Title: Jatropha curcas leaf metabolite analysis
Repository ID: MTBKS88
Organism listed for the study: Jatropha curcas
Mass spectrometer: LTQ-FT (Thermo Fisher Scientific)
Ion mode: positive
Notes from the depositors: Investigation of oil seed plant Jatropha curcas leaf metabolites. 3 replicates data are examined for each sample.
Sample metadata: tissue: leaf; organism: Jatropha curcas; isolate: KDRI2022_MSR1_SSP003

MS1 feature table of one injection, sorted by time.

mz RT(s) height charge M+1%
621.134 1319 4.3e3 1 56
821.893 1319 3.0e3 2 56
359.756 1321 3.0e3 - -
235.183 1322 1.1e4 - -
626.279 1322 4.8e3 - -
818.915 1322 4.1e3 - -
415.448 1322 3.9e3 - -
298.189 1322 3.0e3 - -
539.605 1322 2.9e3 - -
553.262 1324 1.3e4 - -
540.613 1324 1.2e4 - -
304.641 1324 1.1e4 2 44
381.036 1324 8.2e3 - -
491.336 1324 8.1e3 - -
612.209 1324 7.5e3 1 33
405.196 1324 5.8e3 - -
415.449 1324 3.4e3 - -
609.304 1324 3.4e3 - -
266.233 1325 4.7e3 - -
235.183 1329 1.0e4 - -
249.206 1329 7.8e3 - -
635.159 1329 4.2e3 - -
305.135 1330 5.0e3 - -
727.209 1330 5.0e3 - -
821.391 1330 4.4e3 - -
213.018 1332 3.2e3 - -
347.131 1333 9.8e3 1 30
613.177 1333 4.6e3 - -
342.176 1337 1.6e4 - -
405.208 1337 5.0e3 - -
208.040 1337 4.0e3 - -
342.168 1337 3.9e3 - -
347.123 1337 3.6e3 - -
404.123 1337 3.2e3 - -
325.149 1337 3.1e3 - -
541.280 1338 3.3e3 - -
611.263 1340 3.3e3 - -
379.039 1341 2.1e4 - -
814.989 1341 2.0e4 - -
816.987 1341 1.7e4 1 40
311.995 1341 1.6e4 - -
381.036 1341 1.1e4 - -
304.634 1341 8.7e3 - -
812.992 1341 7.9e3 - -
470.357 1341 6.1e3 - -
305.142 1341 5.9e3 - -
405.459 1341 5.5e3 - -
309.004 1341 5.4e3 - -
266.233 1341 4.7e3 - -
405.447 1341 4.7e3 - -
843.456 1341 4.4e3 1 50
612.291 1341 3.8e3 - -
814.945 1341 3.8e3 - -
632.267 1341 3.3e3 - -
819.987 1350 3.5e3 - -
271.188 1351 2.1e4 - -
553.930 1351 4.6e3 - -
812.977 1351 3.6e3 - -
562.341 1351 3.4e3 - -
236.184 1353 1.7e4 - -
236.181 1353 7.0e3 - -
816.970 1353 5.1e3 - -
415.449 1353 4.8e3 - -
551.352 1353 3.8e3 - -
539.555 1353 3.6e3 - -
614.206 1353 3.4e3 - -
1118.640 1353 3.1e3 - -
625.250 1353 2.8e3 - -
815.993 1356 6.8e3 - -
359.750 1356 3.3e3 - -
934.371 1358 3.4e3 - -
816.942 1359 4.2e3 - -
304.641 1361 8.9e3 - -
405.196 1361 5.9e3 - -
405.450 1361 3.2e3 - -
379.039 1363 2.1e4 1 11
540.612 1363 1.1e4 3 89
610.212 1363 7.4e3 - -
405.208 1363 7.2e3 2 30
570.325 1363 6.4e3 - -
470.357 1363 6.2e3 - -
305.136 1363 6.2e3 - -
382.029 1363 5.6e3 - -
311.001 1363 5.2e3 - -
405.459 1363 4.9e3 - -
626.279 1363 4.1e3 - -
820.980 1363 3.8e3 - -
818.914 1363 3.3e3 - -
739.239 1363 3.2e3 - -
405.204 1364 3.9e3 2 56
818.939 1366 2.7e3 - -
213.018 1367 3.1e3 - -
449.107 1369 6.1e3 - -
365.085 1369 5.7e3 - -
605.148 1369 3.3e3 - -
583.166 1370 7.4e3 - -
229.141 1372 2.8e3 - -
208.039 1374 7.7e3 - -
266.233 1374 3.8e3 - -
1119.643 1374 2.7e3 - -
304.634 1375 7.6e3 - -
812.422 1375 4.1e3 - -
553.929 1375 3.9e3 - -
271.188 1377 1.5e4 - -
405.447 1377 4.1e3 - -
379.039 1379 2.0e4 - -
311.995 1379 1.4e4 - -
305.142 1379 5.3e3 - -
739.239 1379 3.0e3 - -
450.111 1383 7.2e3 - -
403.158 1383 3.4e3 - -
469.354 1385 1.7e4 - -
449.094 1385 4.3e3 - -
449.108 1390 1.5e4 - -
727.208 1391 1.1e4 - -
208.039 1393 5.7e3 - -
309.004 1393 5.3e3 - -
344.132 1395 1.2e4 - -
663.102 1395 1.2e4 1 36
289.575 1395 7.0e3 - -
370.592 1395 6.9e3 - -
304.635 1395 6.6e3 - -
669.120 1395 4.9e3 - -
405.459 1395 4.8e3 - -
229.141 1395 3.0e3 - -
1188.425 1397 3.8e3 - -
379.039 1398 2.2e4 - -
553.596 1400 1.5e4 - -
349.081 1400 1.1e4 - -
411.060 1400 1.1e4 - -
344.126 1400 9.9e3 - -
381.036 1400 9.7e3 - -
349.086 1400 7.3e3 - -
309.004 1400 6.2e3 - -
541.281 1400 5.2e3 - -
266.233 1400 5.0e3 - -
405.447 1400 4.9e3 - -
203.096 1400 3.0e3 - -
312.998 1400 2.9e3 - -
304.641 1401 9.3e3 - -
817.990 1401 6.4e3 - -
266.232 1401 4.7e3 - -
271.188 1405 1.6e4 - -
1123.648 1405 8.7e3 - -
539.642 1405 3.2e3 - -
359.747 1405 2.7e3 - -
812.992 1408 7.5e3 - -
459.184 1408 6.6e3 - -
816.942 1408 4.0e3 - -
815.993 1409 5.9e3 - -
814.973 1409 4.5e3 1 32
814.945 1409 3.6e3 - -
304.641 1411 9.5e3 - -
540.947 1411 9.1e3 - -
208.039 1411 7.4e3 - -
405.208 1411 6.2e3 - -
811.905 1411 6.1e3 - -
812.977 1411 4.7e3 - -
818.413 1411 4.2e3 - -
821.892 1411 3.5e3 - -
415.197 1413 4.5e3 - -
818.968 1413 3.5e3 - -
611.161 1413 3.3e3 - -
381.036 1417 9.8e3 - -
470.357 1417 4.8e3 - -
473.597 1417 4.2e3 - -
271.188 1421 1.3e4 - -
595.166 1421 5.4e3 - -
266.232 1421 4.1e3 - -
553.261 1422 1.4e4 - -
884.241 1422 9.3e3 1 51
772.317 1422 8.6e3 - -
304.634 1422 7.4e3 - -
305.136 1422 6.1e3 - -
891.203 1422 4.4e3 - -
405.459 1424 5.2e3 - -
539.598 1424 2.9e3 - -
867.241 1424 2.8e3 - -
889.145 1425 5.1e3 1 79
494.094 1425 2.9e3 - -
867.165 1427 2.0e4 1 60
494.110 1427 1.5e4 2 53
889.178 1427 8.3e3 1 43
951.167 1427 7.0e3 1 45
433.594 1427 6.5e3 2 53
433.607 1427 5.7e3 - -
625.266 1427 2.8e3 - -
415.449 1427 2.8e3 - -
352.084 1429 7.9e3 - -
467.114 1429 7.7e3 - -
309.004 1429 6.7e3 - -
291.577 1429 5.4e3 - -
401.167 1429 5.0e3 - -
406.165 1429 3.6e3 - -
291.576 1433 1.4e4 - -
372.599 1433 1.1e4 - -
235.183 1433 1.0e4 - -
213.018 1433 3.1e3 - -
822.909 1433 2.7e3 - -
379.039 1435 2.1e4 - -
302.567 1435 1.5e4 2 20
381.036 1435 8.1e3 - -
249.206 1435 7.8e3 - -
405.208 1435 6.3e3 - -
305.142 1435 4.6e3 - -
201.713 1435 4.3e3 - -
201.718 1435 4.1e3 - -
405.447 1435 4.0e3 - -
667.108 1435 3.8e3 - -
229.141 1435 3.8e3 - -
391.284 1435 2.8e3 - -
605.162 1437 2.1e4 1 20
352.078 1437 7.2e3 2 39
757.089 1437 6.5e3 - -
689.101 1437 6.1e3 - -
1101.493 1437 4.9e3 2 77
294.063 1437 4.7e3 - -
266.233 1437 4.5e3 - -
647.137 1437 3.9e3 - -
609.305 1437 2.9e3 - -
1182.352 1439 1.5e4 1 44
1191.441 1439 1.2e4 1 87
489.101 1439 1.0e4 - -
772.318 1439 7.2e3 - -
467.104 1439 7.0e3 - -
565.134 1439 7.0e3 1 25
544.116 1439 6.8e3 - -
302.577 1439 6.7e3 2 43
1203.273 1439 5.8e3 - -
449.108 1439 5.4e3 - -
695.118 1439 5.3e3 - -
291.589 1439 5.2e3 - -
382.029 1439 4.9e3 - -
602.115 1439 4.8e3 2 67
292.081 1439 2.8e3 - -
302.568 1441 2.1e4 - -
302.574 1441 1.8e4 - -
372.600 1441 1.8e4 2 31
291.586 1441 1.5e4 - -
1071.261 1441 1.1e4 1 49
331.573 1441 9.5e3 - -
600.193 1441 9.3e3 - -
673.136 1441 7.1e3 - -
565.148 1441 6.6e3 - -
547.145 1441 6.6e3 - -
201.713 1441 5.1e3 - -
667.088 1441 4.3e3 - -
565.166 1441 4.1e3 - -
344.098 1441 4.1e3 - -
730.128 1441 4.0e3 - -
372.591 1441 3.5e3 - -
662.129 1441 3.4e3 - -
352.091 1441 3.4e3 - -
662.109 1441 2.9e3 - -
627.121 1442 3.7e3 - -
811.906 1444 7.1e3 - -
822.396 1444 4.4e3 - -
271.186 1444 3.9e3 - -
292.078 1444 3.2e3 - -
292.088 1446 5.1e3 - -
311.001 1446 4.8e3 - -
476.613 1448 1.3e4 2 59
1155.278 1448 1.3e4 1 95
381.036 1448 8.2e3 - -
271.188 1450 2.0e4 - -
351.087 1450 1.6e4 2 41
601.139 1450 1.4e4 2 53
772.318 1450 9.1e3 - -
291.085 1453 1.8e4 - -
950.366 1453 7.7e3 - -
355.102 1453 7.0e3 - -
247.073 1453 6.1e3 - -
351.078 1453 4.6e3 - -
236.184 1455 1.6e4 - -
304.641 1455 1.0e4 - -
377.085 1455 7.4e3 - -
208.039 1455 6.7e3 - -
298.189 1455 4.3e3 - -
229.141 1455 4.2e3 - -
625.250 1455 2.8e3 - -
271.188 1457 1.9e4 - -
304.634 1457 7.9e3 - -
372.600 1457 3.1e3 - -
818.915 1457 2.8e3 - -
491.336 1459 9.0e3 1 50
249.206 1459 7.1e3 - -
405.208 1459 6.1e3 - -
635.297 1459 2.8e3 - -
469.354 1460 1.7e4 1 35
311.995 1460 1.5e4 1 18
540.613 1460 1.3e4 - -
304.641 1460 1.0e4 - -
405.459 1460 5.3e3 - -
553.931 1460 5.2e3 - -
541.281 1460 4.8e3 - -
405.447 1460 4.2e3 - -
381.026 1460 2.9e3 - -
867.215 1462 9.6e3 1 45
304.634 1462 8.6e3 - -
810.439 1462 7.2e3 1 34
305.142 1462 6.5e3 - -
309.004 1462 6.4e3 - -
406.164 1462 5.9e3 - -
867.198 1462 3.4e3 - -
612.290 1462 3.2e3 - -
867.164 1462 3.1e3 - -
772.318 1465 8.5e3 - -
311.001 1467 6.2e3 - -
305.136 1467 4.7e3 - -
415.448 1467 4.0e3 - -
380.042 1467 2.9e3 - -
359.748 1475 3.8e3 - -
812.992 1476 8.1e3 - -
309.004 1476 6.0e3 - -
821.392 1476 4.9e3 - -
820.979 1476 3.8e3 - -
742.699 1476 2.9e3 - -
359.711 1476 2.7e3 - -
379.039 1478 2.1e4 - -
271.188 1478 2.1e4 - -
950.366 1478 1.7e4 1 35
304.634 1478 7.0e3 - -
405.208 1478 5.2e3 - -
405.447 1478 4.3e3 - -
950.344 1478 4.1e3 - -
579.270 1478 3.4e3 - -
561.818 1478 2.7e3 - -
818.984 1479 1.0e4 - -
304.641 1479 1.0e4 2 55
249.206 1479 7.5e3 - -
1124.650 1479 6.9e3 - -
770.302 1479 4.6e3 - -
541.281 1479 4.4e3 - -
611.278 1479 3.5e3 - -
950.308 1479 3.3e3 - -
539.604 1479 3.0e3 - -
829.390 1479 2.8e3 - -
415.198 1481 6.1e3 - -
608.267 1483 3.6e3 - -
832.396 1484 2.7e3 - -
379.039 1486 1.8e4 - -
815.993 1486 6.6e3 - -
541.281 1486 3.2e3 - -
309.004 1489 5.4e3 - -
249.206 1494 5.6e3 - -
304.641 1500 9.8e3 - -
814.989 1502 2.0e4 - -
379.039 1502 2.0e4 - -
579.150 1502 7.4e3 - -
405.208 1502 5.4e3 2 28
249.206 1502 5.2e3 - -
541.282 1504 6.1e3 - -
305.135 1504 5.4e3 - -
814.945 1504 4.3e3 - -
635.159 1505 5.3e3 - -
814.973 1505 4.3e3 - -
229.141 1505 3.1e3 - -
539.590 1505 3.1e3 - -
852.895 1505 2.9e3 - -
311.001 1507 6.5e3 - -
266.233 1507 4.6e3 - -
405.447 1507 4.5e3 - -
843.456 1507 4.3e3 1 44
562.342 1507 3.9e3 - -
832.899 1507 2.7e3 - -
821.909 1509 1.4e4 1 24
437.141 1509 1.0e4 - -
470.357 1509 7.0e3 - -
309.004 1509 7.0e3 - -
382.029 1509 6.2e3 - -
405.459 1509 6.0e3 - -
817.991 1509 5.8e3 - -
405.196 1509 5.7e3 - -
570.827 1509 5.7e3 - -
305.136 1509 5.6e3 - -
611.161 1509 3.3e3 - -
492.339 1509 3.2e3 - -
553.923 1509 2.7e3 - -
553.262 1510 1.5e4 - -
304.641 1510 1.3e4 - -
304.634 1510 7.8e3 - -
405.208 1510 7.0e3 2 29
810.440 1510 6.9e3 2 81
609.236 1510 6.7e3 - -
612.209 1510 6.4e3 - -
812.422 1510 6.3e3 - -
822.411 1510 6.0e3 2 56
304.629 1510 4.9e3 - -
567.171 1510 4.8e3 - -
810.338 1510 4.6e3 2 87
589.154 1510 4.3e3 - -
203.097 1510 3.4e3 3 56
608.275 1510 3.4e3 2 73
820.980 1510 3.4e3 - -
378.018 1510 3.0e3 - -
829.390 1510 2.8e3 - -
521.097 1512 7.8e3 - -
553.930 1512 7.4e3 - -
527.114 1512 5.0e3 - -
1123.725 1512 3.4e3 - -
